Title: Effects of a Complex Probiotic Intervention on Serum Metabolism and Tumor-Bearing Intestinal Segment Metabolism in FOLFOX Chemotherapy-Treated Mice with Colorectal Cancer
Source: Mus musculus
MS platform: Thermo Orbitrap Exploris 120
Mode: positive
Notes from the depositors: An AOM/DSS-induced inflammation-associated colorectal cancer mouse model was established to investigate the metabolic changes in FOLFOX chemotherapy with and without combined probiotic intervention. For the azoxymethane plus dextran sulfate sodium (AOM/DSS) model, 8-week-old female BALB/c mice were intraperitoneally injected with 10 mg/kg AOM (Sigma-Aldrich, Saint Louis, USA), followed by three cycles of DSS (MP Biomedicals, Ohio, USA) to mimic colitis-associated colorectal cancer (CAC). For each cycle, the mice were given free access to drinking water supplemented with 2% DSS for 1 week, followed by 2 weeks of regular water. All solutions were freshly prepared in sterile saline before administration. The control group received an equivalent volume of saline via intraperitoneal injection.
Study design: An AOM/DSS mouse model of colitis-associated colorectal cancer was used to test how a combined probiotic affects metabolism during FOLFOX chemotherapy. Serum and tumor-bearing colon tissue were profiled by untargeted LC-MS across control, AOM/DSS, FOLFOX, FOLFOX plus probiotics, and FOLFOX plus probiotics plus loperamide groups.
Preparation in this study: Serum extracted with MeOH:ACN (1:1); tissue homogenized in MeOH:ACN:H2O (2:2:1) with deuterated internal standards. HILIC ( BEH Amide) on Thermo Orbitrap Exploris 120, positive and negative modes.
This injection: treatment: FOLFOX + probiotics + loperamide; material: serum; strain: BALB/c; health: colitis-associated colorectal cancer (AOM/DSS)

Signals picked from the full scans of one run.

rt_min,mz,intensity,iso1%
0.76,121.032,2.8e5,-
0.76,84.044,2.4e5,-
0.76,147.055,2.0e5,-
0.76,491.276,2.0e5,-
0.76,174.079,1.9e5,-
0.76,189.066,1.9e5,-
0.76,153.058,1.8e5,-
0.76,214.155,1.6e5,-
0.76,678.470,1.5e5,-
0.76,487.298,1.2e5,-
0.76,409.306,1.1e5,-
0.76,161.044,1.1e5,-
0.78,242.175,2.4e6,13
0.78,776.580,2.0e6,49
0.78,774.563,1.2e6,-
0.78,291.080,4.9e5,-
0.78,181.097,3.7e5,-
0.78,902.576,3.4e5,-
0.78,122.071,2.6e5,-
0.78,385.306,2.5e5,-
0.78,148.060,1.9e5,-
0.78,388.342,1.6e5,-
0.78,211.119,1.5e5,-
0.78,188.164,1.3e5,-
0.78,501.307,1.2e5,-
0.78,141.102,1.2e5,-
0.78,686.438,1.2e5,-
0.78,772.493,1.1e5,-
0.79,304.248,8.9e5,-
0.79,128.071,2.3e5,-
0.79,207.076,2.3e5,-
0.79,445.288,2.2e5,-
0.79,219.096,2.2e5,-
0.79,326.987,2.0e5,-
0.79,282.120,1.6e5,-
0.79,232.118,1.4e5,-
0.79,883.517,1.4e5,-
0.79,136.043,1.2e5,-
0.80,192.048,1.7e6,10
0.80,186.222,1.1e6,14
0.80,209.074,9.1e5,-
0.80,289.031,3.6e5,-
0.80,339.214,3.2e5,-
0.80,400.306,3.2e5,-
0.80,544.340,2.6e5,-
0.80,221.092,2.3e5,-
0.80,139.050,2.3e5,-
0.80,786.526,2.3e5,-
0.80,311.013,1.9e5,-
0.80,447.310,1.8e5,-
0.80,72.044,1.7e5,-
0.80,195.069,1.6e5,-
0.80,276.163,1.5e5,-
0.80,286.238,1.2e5,-
0.80,124.087,1.1e5,-
0.81,173.067,4.5e5,-
0.81,100.039,3.3e5,-
0.81,306.124,2.2e5,-
0.81,308.139,2.1e5,-
0.81,331.190,1.9e5,-
0.81,223.169,1.8e5,-
0.81,355.188,1.6e5,-
0.81,337.199,1.3e5,-
0.81,283.175,8.8e4,-
0.82,118.086,2.8e5,-
0.82,139.112,2.3e5,-
0.82,112.059,2.2e5,-
0.82,291.113,1.4e5,-
0.83,88.076,1.3e6,-
0.83,372.274,6.7e5,23
0.83,319.227,5.7e5,24
0.83,416.301,5.6e5,25
0.83,301.216,5.3e5,18
0.83,146.980,4.0e5,-
0.83,388.269,3.1e5,-
0.83,100.076,2.8e5,-
0.83,235.119,2.4e5,-
0.83,180.088,2.0e5,-
0.83,104.071,1.8e5,-
0.83,146.081,1.6e5,-
0.83,179.107,1.4e5,-
0.83,174.022,1.4e5,-
0.83,253.155,1.3e5,-
0.83,107.967,1.1e5,-
0.83,143.034,1.1e5,-
0.83,142.086,1.0e5,-
0.83,305.128,9.0e4,-
0.83,475.282,8.5e4,-
0.84,202.217,7.1e5,-
0.84,237.149,6.1e5,-
0.84,128.082,5.2e5,-
0.84,377.230,4.6e5,22
0.84,750.563,3.2e5,41
0.84,393.204,3.1e5,-
0.84,384.148,1.7e5,-
0.84,253.144,1.5e5,-
0.84,386.254,1.2e5,-
0.84,414.285,1.1e5,-
0.84,132.066,1.1e5,-
0.84,519.405,1.0e5,-
0.84,370.259,8.1e4,-
0.85,175.083,2.5e6,4
0.85,197.065,2.4e6,6
0.85,103.050,9.5e5,-
0.85,213.038,6.4e5,-
0.85,188.201,4.0e5,-
0.85,115.050,3.9e5,-
0.85,85.040,2.8e5,-
0.85,351.178,1.8e5,-
0.85,166.050,1.5e5,-
0.85,209.023,1.5e5,-
0.85,148.961,1.4e5,-
0.85,102.066,1.2e5,-
0.85,251.103,8.3e4,-
0.85,195.123,7.3e4,-
0.86,212.164,4.5e5,-
0.86,230.175,4.0e5,-
0.86,132.987,1.5e5,-
0.86,188.082,1.4e5,-
0.87,144.982,8.5e5,-
0.87,312.217,5.3e5,18
0.87,139.123,1.6e5,-
0.87,341.211,1.3e5,-
0.87,239.164,1.2e5,-
0.87,162.076,1.1e5,-
0.87,359.222,1.1e5,-
0.87,227.994,1.1e5,-
0.87,300.290,9.7e4,-
0.87,203.220,9.5e4,-
0.89,311.183,3.6e5,-
0.89,248.186,3.3e5,-
0.89,98.071,1.6e5,-
0.89,417.225,1.6e5,-
0.89,191.077,1.3e5,-
0.89,433.199,1.2e5,-
0.89,329.139,1.1e5,-
0.89,485.287,9.3e4,-
0.89,549.260,7.7e4,-
0.90,154.098,1.9e6,8
0.90,393.225,1.5e6,18
0.90,213.059,4.5e5,23
0.90,353.232,3.6e5,23
0.90,143.082,2.1e5,-
0.90,229.033,2.1e5,-
0.90,525.375,1.9e5,-
0.90,650.439,1.5e5,-
0.90,829.681,1.4e5,-
0.90,174.066,1.3e5,-
0.90,369.204,1.2e5,-
0.90,279.232,1.2e5,-
0.90,596.416,1.1e5,-
0.90,95.060,9.7e4,-
0.90,199.108,8.7e4,-
0.90,322.119,8.2e4,-
0.91,409.199,1.1e6,22
0.91,178.071,4.8e5,-
0.91,289.064,3.4e5,-
0.91,391.209,2.7e5,-
0.91,407.183,2.4e5,-
0.91,300.253,2.3e5,-
0.91,522.356,1.7e5,-
0.91,533.286,1.5e5,-
0.91,355.246,1.3e5,-
0.91,531.270,1.1e5,-
0.91,546.354,1.1e5,-
0.91,289.183,1.1e5,-
0.91,297.242,9.3e4,-
0.91,295.227,8.9e4,-
0.91,547.244,8.0e4,-
0.92,137.046,1.2e6,-
0.92,457.023,9.3e5,15
0.92,441.049,6.4e5,16
0.92,120.066,5.0e5,-
0.92,140.118,4.0e5,-
0.92,274.958,3.0e5,-
0.92,472.997,2.8e5,-
0.92,220.108,2.6e5,-
0.92,270.112,2.1e5,-
0.92,827.565,1.5e5,-
0.92,851.638,1.5e5,-
0.92,70.029,1.2e5,-
0.92,258.108,1.0e5,-
0.92,845.529,1.0e5,-
0.92,856.583,8.3e4,-
0.93,130.159,2.2e6,8
0.93,222.058,6.9e5,-
0.93,145.076,4.9e5,-
0.93,258.984,3.6e5,-
0.93,213.077,2.1e5,-
0.93,243.010,1.3e5,-
0.93,175.050,1.3e5,-
0.93,479.005,1.1e5,-
0.94,305.085,4.6e5,-
0.94,234.206,2.8e5,-
0.94,306.264,1.5e5,-
0.94,494.979,1.1e5,-
0.94,103.039,1.0e5,-
0.94,382.272,9.8e4,-
0.94,96.044,9.0e4,-
0.94,846.538,8.8e4,-
